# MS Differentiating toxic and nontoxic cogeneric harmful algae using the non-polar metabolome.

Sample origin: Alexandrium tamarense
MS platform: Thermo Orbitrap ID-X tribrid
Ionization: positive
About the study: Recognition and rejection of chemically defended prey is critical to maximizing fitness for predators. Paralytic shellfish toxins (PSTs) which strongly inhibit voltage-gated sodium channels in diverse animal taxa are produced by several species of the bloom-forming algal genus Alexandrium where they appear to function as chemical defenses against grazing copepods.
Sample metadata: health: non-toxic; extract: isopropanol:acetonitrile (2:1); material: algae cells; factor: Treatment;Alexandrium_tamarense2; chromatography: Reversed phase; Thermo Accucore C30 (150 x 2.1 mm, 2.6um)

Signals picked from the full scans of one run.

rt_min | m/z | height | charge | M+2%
0.92 | 561.310 | 9.5e5 | - | -
0.92 | 515.304 | 9.0e5 | - | -
0.93 | 490.301 | 4.7e6 | - | -
0.93 | 227.164 | 4.1e6 | - | -
0.93 | 281.175 | 4.1e6 | - | -
0.93 | 313.201 | 4.1e6 | 1 | -
0.93 | 486.270 | 3.6e6 | - | -
0.93 | 343.211 | 3.4e6 | 1 | -
0.93 | 355.212 | 3.4e6 | - | -
0.93 | 418.280 | 3.2e6 | - | -
0.93 | 456.259 | 2.9e6 | - | -
0.93 | 369.227 | 2.9e6 | - | -
0.93 | 370.222 | 2.4e6 | - | -
0.93 | 492.280 | 2.0e6 | - | -
0.93 | 337.201 | 1.7e6 | - | -
0.93 | 401.236 | 1.5e6 | - | -
0.93 | 498.270 | 1.2e6 | - | -
0.93 | 332.243 | 1.1e6 | - | -
0.93 | 632.328 | 1.1e6 | - | -
0.93 | 440.264 | 1.0e6 | - | -
0.93 | 387.238 | 9.7e5 | - | -
0.93 | 272.222 | 9.2e5 | - | -
0.93 | 584.307 | 9.1e5 | - | -
0.93 | 451.230 | 8.7e5 | - | -
0.93 | 505.320 | 8.5e5 | - | -
0.93 | 335.184 | 8.0e5 | - | -
0.94 | 428.264 | 3.8e6 | 1 | -
0.94 | 316.248 | 3.7e6 | - | -
0.94 | 442.280 | 3.7e6 | - | -
0.94 | 383.243 | 3.1e6 | - | -
0.94 | 288.217 | 3.1e6 | - | -
0.94 | 432.296 | 2.9e6 | - | -
0.94 | 562.322 | 2.9e6 | 1 | -
0.94 | 353.196 | 2.8e6 | - | -
0.94 | 367.212 | 2.4e6 | - | -
0.94 | 576.338 | 2.2e6 | - | -
0.94 | 398.254 | 2.0e6 | - | -
0.94 | 381.227 | 1.8e6 | - | -
0.94 | 291.195 | 1.7e6 | - | -
0.94 | 293.175 | 1.5e6 | - | -
0.94 | 528.280 | 1.4e6 | - | -
0.94 | 464.285 | 1.2e6 | - | -
0.94 | 606.348 | 1.1e6 | - | -
0.94 | 217.159 | 1.1e6 | - | -
0.94 | 379.211 | 9.6e5 | - | -
0.94 | 537.267 | 9.0e5 | - | -
0.94 | 468.259 | 8.8e5 | - | -
0.94 | 674.375 | 8.3e5 | - | -
0.94 | 457.243 | 8.2e5 | - | -
0.94 | 423.237 | 8.2e5 | - | -
0.94 | 559.331 | 7.3e5 | - | -
0.95 | 257.175 | 4.9e6 | 1 | -
0.95 | 472.290 | 4.8e6 | 1 | -
0.95 | 221.154 | 3.9e6 | - | -
0.95 | 295.190 | 3.9e6 | 1 | -
0.95 | 309.206 | 3.7e6 | - | -
0.95 | 434.275 | 3.0e6 | - | -
0.95 | 530.296 | 2.9e6 | - | -
0.95 | 514.301 | 2.7e6 | - | -
0.95 | 544.312 | 2.6e6 | 1 | -
0.95 | 574.322 | 2.6e6 | 1 | -
0.95 | 546.291 | 2.5e6 | - | -
0.95 | 384.238 | 2.3e6 | - | -
0.95 | 397.222 | 2.2e6 | - | -
0.95 | 307.190 | 1.8e6 | - | -
0.95 | 445.263 | 1.7e6 | - | -
0.95 | 462.306 | 1.7e6 | - | -
0.95 | 556.312 | 1.5e6 | - | -
0.95 | 412.269 | 1.5e6 | - | -
0.95 | 193.159 | 1.5e6 | - | -
0.95 | 395.243 | 1.4e6 | - | -
0.95 | 425.253 | 1.3e6 | - | -
0.95 | 477.289 | 1.2e6 | - | -
0.95 | 441.248 | 1.1e6 | - | -
0.95 | 407.204 | 1.1e6 | - | -
0.95 | 526.301 | 1.0e6 | - | -
0.95 | 442.337 | 1.0e6 | - | -
0.95 | 305.174 | 9.9e5 | - | -
0.95 | 519.299 | 9.8e5 | - | -
0.95 | 642.348 | 8.8e5 | - | -
0.95 | 658.343 | 8.7e5 | - | -
0.95 | 540.317 | 8.4e5 | - | -
0.95 | 471.259 | 8.1e5 | - | -
0.95 | 305.175 | 7.7e5 | - | -
0.96 | 502.301 | 4.4e6 | - | -
0.96 | 548.306 | 3.5e6 | - | -
0.96 | 420.259 | 3.1e6 | 1 | -
0.96 | 370.259 | 3.1e6 | - | -
0.96 | 239.164 | 2.9e6 | - | -
0.96 | 247.169 | 2.6e6 | - | -
0.96 | 399.238 | 2.4e6 | - | -
0.96 | 588.338 | 2.1e6 | - | -
0.96 | 484.290 | 1.9e6 | - | -
0.96 | 304.212 | 1.8e6 | - | -
0.96 | 362.254 | 1.7e6 | - | -
0.96 | 604.333 | 1.5e6 | - | -
0.96 | 302.233 | 1.4e6 | - | -
0.96 | 411.238 | 1.4e6 | - | -
0.96 | 413.253 | 1.3e6 | - | -
0.96 | 454.280 | 9.9e5 | - | -
0.96 | 301.201 | 9.9e5 | - | -
0.96 | 492.317 | 8.7e5 | - | -
0.96 | 203.143 | 8.6e5 | - | -
0.96 | 340.220 | 8.3e5 | - | -
0.96 | 356.215 | 7.9e5 | - | -
0.97 | 265.180 | 3.9e6 | - | -
0.97 | 586.322 | 1.6e6 | - | -
0.97 | 534.327 | 1.5e6 | - | -
0.97 | 390.285 | 1.3e6 | - | -
0.97 | 600.338 | 1.3e6 | - | -
0.97 | 426.285 | 1.3e6 | - | -
0.97 | 620.328 | 8.9e5 | - | -
0.97 | 349.201 | 8.3e5 | - | -
0.97 | 433.299 | 7.3e5 | - | -
0.97 | 532.312 | 3.3e6 | 1 | -
0.97 | 329.196 | 3.0e6 | - | -
0.97 | 602.354 | 1.7e6 | - | -
0.97 | 326.204 | 1.1e6 | - | -
0.97 | 415.288 | 9.6e5 | - | -
0.97 | 660.395 | 9.5e5 | - | -
0.97 | 315.217 | 8.5e5 | - | -
0.97 | 376.269 | 8.5e5 | - | -
0.97 | 704.385 | 6.9e5 | - | -
0.98 | 558.327 | 1.9e6 | - | -
0.98 | 520.312 | 1.8e6 | - | -
0.98 | 475.309 | 1.3e6 | - | -
0.98 | 503.304 | 1.2e6 | - | -
0.98 | 389.273 | 1.2e6 | - | -
0.98 | 549.310 | 1.1e6 | - | -
0.98 | 477.246 | 9.7e5 | - | -
0.98 | 479.262 | 8.9e5 | - | -
0.98 | 685.444 | 8.6e5 | - | -
0.98 | 688.390 | 7.3e5 | - | -
0.98 | 507.256 | 6.9e5 | - | -
0.99 | 286.238 | 2.6e6 | - | -
0.99 | 560.343 | 2.2e6 | - | -
0.99 | 588.374 | 2.0e6 | - | -
0.99 | 448.290 | 1.9e6 | - | -
0.99 | 590.353 | 1.7e6 | - | -
0.99 | 632.364 | 1.5e6 | - | -
0.99 | 616.333 | 1.4e6 | - | -
0.99 | 614.353 | 1.1e6 | - | -
0.99 | 258.206 | 1.1e6 | - | -
0.99 | 439.269 | 1.0e6 | - | -
0.99 | 618.385 | 1.0e6 | - | -
0.99 | 455.264 | 9.9e5 | - | -
0.99 | 584.343 | 9.9e5 | - | -
1.00 | 444.296 | 5.0e6 | 1 | -
1.00 | 339.217 | 3.7e6 | - | -
1.00 | 414.285 | 3.4e6 | - | -
1.00 | 604.369 | 1.5e6 | - | -
1.00 | 410.221 | 1.5e6 | - | -
1.00 | 318.227 | 1.3e6 | - | -
1.00 | 359.262 | 8.9e5 | - | -
1.00 | 576.374 | 8.6e5 | - | -
1.01 | 325.201 | 4.8e6 | - | -
1.01 | 476.285 | 4.7e6 | - | -
1.01 | 235.169 | 4.5e6 | - | -
1.01 | 428.301 | 3.4e6 | - | -
1.01 | 516.317 | 3.3e6 | 1 | -
1.01 | 486.306 | 3.2e6 | 1 | -
1.01 | 384.274 | 3.1e6 | 1 | -
1.01 | 279.196 | 3.0e6 | - | -
1.01 | 546.327 | 2.8e6 | 1 | -
1.01 | 504.317 | 2.7e6 | - | -
1.01 | 456.296 | 2.7e6 | - | -
1.01 | 528.317 | 2.4e6 | - | -
1.01 | 367.248 | 2.3e6 | - | -
1.01 | 470.311 | 2.2e6 | - | -
1.01 | 353.232 | 2.0e6 | - | -
1.01 | 498.306 | 1.9e6 | - | -
1.01 | 261.185 | 1.9e6 | - | -
1.01 | 542.332 | 1.8e6 | - | -
1.01 | 431.283 | 1.6e6 | - | -
1.01 | 343.188 | 1.5e6 | - | -
1.01 | 586.359 | 1.5e6 | - | -
1.01 | 570.327 | 1.2e6 | - | -
1.01 | 646.380 | 1.2e6 | - | -
1.01 | 329.232 | 1.1e6 | - | -
1.01 | 644.364 | 1.1e6 | - | -
1.01 | 658.380 | 1.1e6 | - | -
1.01 | 305.211 | 1.0e6 | - | -
1.01 | 676.390 | 9.2e5 | - | -
1.01 | 482.311 | 9.0e5 | - | -
1.01 | 319.188 | 8.7e5 | - | -
1.01 | 506.332 | 7.9e5 | - | -
1.01 | 485.294 | 7.7e5 | - | -
1.01 | 415.269 | 7.7e5 | - | -
1.01 | 575.362 | 7.6e5 | - | -
1.01 | 481.241 | 7.2e5 | - | -
1.01 | 716.385 | 6.6e5 | - | -
1.02 | 474.306 | 4.1e6 | - | -
1.02 | 500.322 | 2.7e6 | 1 | -
1.02 | 572.343 | 2.0e6 | - | -
1.02 | 365.232 | 1.4e6 | - | -
1.02 | 600.374 | 1.3e6 | - | -
1.02 | 463.273 | 1.2e6 | - | -
1.02 | 293.175 | 1.1e6 | - | -
1.02 | 628.369 | 1.1e6 | - | -
1.02 | 207.174 | 9.7e5 | - | -
1.02 | 550.322 | 8.5e5 | - | -
1.02 | 561.346 | 8.4e5 | - | -
1.02 | 690.406 | 7.9e5 | - | -
1.02 | 419.240 | 7.9e5 | - | -
1.02 | 449.251 | 7.3e5 | - | -
1.03 | 532.348 | 1.9e6 | - | -
1.03 | 548.343 | 1.2e6 | - | -
1.03 | 620.364 | 1.1e6 | - | -
1.03 | 702.406 | 9.2e5 | - | -
1.03 | 443.283 | 8.8e5 | - | -
1.03 | 435.235 | 8.2e5 | - | -
1.03 | 536.307 | 7.7e5 | - | -
1.03 | 365.269 | 7.3e5 | - | -
1.04 | 417.268 | 2.1e6 | - | -
1.04 | 616.369 | 1.5e6 | - | -
1.04 | 441.285 | 1.1e6 | - | -
1.04 | 421.220 | 1.0e6 | - | -
1.04 | 363.220 | 1.0e6 | - | -
1.04 | 319.227 | 9.4e5 | - | -
1.04 | 468.296 | 9.3e5 | - | -
1.04 | 648.395 | 8.6e5 | - | -
1.04 | 531.336 | 8.3e5 | - | -
1.04 | 457.299 | 7.5e5 | - | -
1.04 | 181.122 | 7.2e5 | - | -
1.05 | 594.364 | 9.1e5 | - | -
1.06 | 518.332 | 3.7e6 | 1 | -
1.06 | 387.293 | 1.2e6 | - | -
1.06 | 427.269 | 1.1e6 | - | -
1.06 | 356.316 | 8.7e5 | - | -
1.06 | 219.174 | 8.2e5 | - | -
1.06 | 559.331 | 7.6e5 | - | -
1.06 | 275.201 | 7.4e5 | - | -
1.07 | 300.253 | 4.2e6 | 1 | -
1.07 | 458.311 | 3.7e6 | 1 | -
1.07 | 446.311 | 2.8e6 | 1 | -
1.07 | 530.332 | 2.7e6 | - | -
1.07 | 351.217 | 2.3e6 | - | -
1.07 | 293.211 | 2.2e6 | - | -
1.07 | 398.290 | 1.9e6 | - | -
1.07 | 546.364 | 1.9e6 | - | -
1.07 | 484.327 | 1.8e6 | 1 | -
1.07 | 272.222 | 1.2e6 | - | -
1.07 | 429.304 | 1.1e6 | - | -
1.07 | 342.300 | 1.0e6 | - | -
1.07 | 535.288 | 7.2e5 | - | -
1.07 | 406.280 | 7.1e5 | - | -
1.07 | 239.201 | 7.0e5 | - | -
1.07 | 656.400 | 7.0e5 | - | -
1.07 | 384.246 | 6.9e5 | - | -
1.08 | 393.286 | 4.5e6 | 1 | -
1.08 | 376.259 | 2.5e6 | - | -
1.08 | 421.317 | 1.9e6 | - | -
1.08 | 463.364 | 1.9e6 | - | -
1.08 | 477.380 | 1.9e6 | - | -
1.08 | 598.359 | 6.8e5 | - | -
1.08 | 277.143 | 4.4e6 | 1 | -
1.08 | 340.212 | 1.6e6 | - | -
1.08 | 295.154 | 1.2e6 | - | -
1.08 | 612.374 | 8.9e5 | - | -
1.08 | 321.206 | 8.7e5 | - | -
1.08 | 401.217 | 7.2e5 | - | -
1.08 | 704.422 | 6.9e5 | - | -
1.09 | 662.375 | 8.4e5 | - | -
1.09 | 672.395 | 7.0e5 | - | -
1.10 | 355.248 | 2.9e6 | 1 | -
1.10 | 327.253 | 2.5e6 | 1 | -
1.10 | 556.348 | 1.6e6 | - | -
1.10 | 269.295 | 1.4e6 | - | -
1.10 | 371.243 | 1.3e6 | - | -
1.10 | 504.353 | 1.3e6 | - | -
1.10 | 468.332 | 1.2e6 | - | -
1.10 | 343.248 | 1.1e6 | - | -
1.10 | 404.301 | 1.1e6 | - | -
1.10 | 399.293 | 7.5e5 | - | -
1.10 | 558.421 | 7.2e5 | - | -
1.11 | 330.264 | 4.6e6 | 1 | -
1.11 | 249.185 | 3.9e6 | 1 | -
1.11 | 267.196 | 3.4e6 | 1 | -
1.11 | 374.290 | 1.9e6 | - | -
1.11 | 490.337 | 1.5e6 | - | -
1.11 | 385.258 | 1.4e6 | - | -
1.11 | 397.258 | 1.3e6 | - | -
1.11 | 512.322 | 1.3e6 | - | -
1.11 | 221.190 | 1.2e6 | - | -
1.12 | 416.301 | 4.5e6 | 1 | -
1.12 | 388.269 | 4.5e6 | - | -
1.12 | 430.316 | 3.6e6 | 1 | -
1.12 | 544.348 | 2.4e6 | 1 | -
1.12 | 514.337 | 2.4e6 | 1 | -
1.12 | 460.327 | 2.0e6 | - | -
1.12 | 574.359 | 2.0e6 | - | -
1.12 | 399.274 | 1.7e6 | - | -
1.12 | 558.385 | 1.2e6 | - | -
1.12 | 440.301 | 1.1e6 | - | -
1.12 | 409.258 | 1.0e6 | - | -
1.12 | 395.279 | 8.2e5 | - | -
1.12 | 573.383 | 7.0e5 | - | -
1.12 | 568.348 | 6.6e5 | - | -
1.13 | 488.322 | 3.8e6 | 1 | -
1.13 | 323.222 | 2.9e6 | 1 | -
1.13 | 516.353 | 2.4e6 | - | -
1.13 | 470.332 | 1.8e6 | - | -
1.13 | 514.359 | 1.6e6 | - | -
1.13 | 630.385 | 1.4e6 | - | -
1.13 | 426.306 | 1.3e6 | - | -
1.13 | 335.258 | 1.1e6 | - | -
1.13 | 382.280 | 8.4e5 | - | -
1.13 | 368.279 | 8.0e5 | - | -
1.13 | 465.246 | 7.9e5 | - | -
1.13 | 642.385 | 6.9e5 | - | -
1.13 | 686.411 | 6.8e5 | - | -
1.14 | 425.290 | 1.1e6 | - | -
1.15 | 281.211 | 2.0e6 | 1 | -
1.15 | 562.359 | 1.3e6 | - | -
1.15 | 526.337 | 9.3e5 | - | -
1.15 | 349.237 | 8.7e5 | - | -
1.15 | 502.316 | 7.8e5 | - | -
1.16 | 442.316 | 3.4e6 | 1 | -
1.16 | 316.248 | 3.4e6 | - | -
1.16 | 335.219 | 1.5e6 | - | -
1.16 | 644.400 | 9.2e5 | - | -
1.16 | 634.380 | 7.0e5 | - | -
1.17 | 267.232 | 1.0e6 | - | -
1.17 | 354.984 | 8.3e5 | - | -
1.18 | 344.280 | 3.3e6 | - | -
1.18 | 454.316 | 8.4e5 | - | -
1.18 | 333.242 | 7.2e5 | - | -
1.18 | 559.367 | 6.8e5 | - | -
1.19 | 339.253 | 4.5e6 | 1 | -
1.19 | 472.327 | 3.8e6 | - | -
1.19 | 378.212 | 3.5e6 | 1 | -
1.19 | 369.264 | 2.7e6 | - | -
1.19 | 406.244 | 1.9e6 | - | -
1.19 | 402.321 | 1.4e6 | - | -
1.19 | 321.242 | 1.4e6 | - | -
1.19 | 476.322 | 1.3e6 | - | -
1.19 | 307.227 | 1.3e6 | - | -
1.19 | 560.379 | 1.2e6 | - | -
1.19 | 356.316 | 1.2e6 | - | -
1.19 | 391.246 | 1.1e6 | - | -
1.19 | 487.346 | 1.0e6 | - | -
1.19 | 293.248 | 9.1e5 | - | -
1.19 | 423.274 | 8.3e5 | - | -
1.19 | 321.206 | 7.8e5 | - | -
1.19 | 471.351 | 7.6e5 | - | -
1.19 | 543.372 | 7.4e5 | - | -
1.20 | 346.310 | 2.2e6 | - | -
1.20 | 432.332 | 1.1e6 | - | -
1.20 | 286.238 | 8.9e5 | - | -
1.20 | 670.416 | 7.9e5 | - | -
1.20 | 455.300 | 6.7e5 | - | -
1.21 | 346.259 | 1.5e6 | - | -
1.22 | 628.406 | 9.8e5 | - | -
1.22 | 351.217 | 6.6e5 | - | -
1.23 | 414.321 | 4.0e6 | 1 | -
1.23 | 299.222 | 2.6e6 | 1 | -
1.23 | 337.237 | 2.4e6 | 1 | -
1.23 | 558.364 | 2.0e6 | - | -
1.23 | 412.306 | 2.0e6 | - | -
1.23 | 351.253 | 1.9e6 | 1 | -
1.23 | 570.364 | 1.2e6 | - | -
1.23 | 473.330 | 9.8e5 | - | -
1.23 | 411.274 | 9.5e5 | - | -
1.23 | 349.274 | 8.7e5 | - | -
1.23 | 365.232 | 7.3e5 | - | -
1.23 | 590.390 | 7.2e5 | - | -
1.24 | 486.343 | 2.9e6 | - | -
1.24 | 426.321 | 2.4e6 | 1 | -
1.24 | 381.264 | 1.7e6 | 1 | -
1.24 | 498.343 | 1.7e6 | - | -
1.24 | 632.400 | 1.0e6 | - | -
1.24 | 289.216 | 8.3e5 | - | -
1.24 | 457.335 | 8.1e5 | - | -
1.25 | 263.201 | 3.1e6 | 1 | -
1.25 | 341.269 | 2.0e6 | - | -
1.25 | 614.390 | 1.1e6 | - | -
1.25 | 418.316 | 7.4e5 | - | -
1.25 | 346.295 | 7.3e5 | - | -
1.26 | 692.385 | 1.4e6 | - | -
1.26 | 540.353 | 9.6e5 | - | -
1.26 | 658.416 | 7.6e5 | - | -
1.27 | 345.283 | 7.4e5 | - | -
1.28 | 1121.659 | 2.6e6 | 1 | 21
1.28 | 1138.685 | 7.7e5 | 1 | -
1.29 | 360.238 | 1.5e6 | - | -
1.30 | 281.175 | 1.6e6 | - | -
1.30 | 277.180 | 1.6e6 | - | -
1.30 | 344.243 | 1.4e6 | - | -
1.30 | 360.274 | 1.1e6 | - | -
1.31 | 309.206 | 4.8e6 | 1 | -
1.31 | 358.259 | 3.1e6 | 1 | -
1.31 | 313.201 | 1.4e6 | - | -
1.31 | 340.285 | 1.2e6 | - | -
1.31 | 349.199 | 8.5e5 | - | -
1.31 | 249.149 | 8.2e5 | - | -
1.31 | 307.263 | 8.1e5 | - | -
1.32 | 517.356 | 7.7e5 | - | -
1.32 | 360.311 | 6.8e5 | - | -
1.33 | 383.279 | 4.8e6 | 1 | -
1.33 | 370.332 | 1.1e6 | - | -
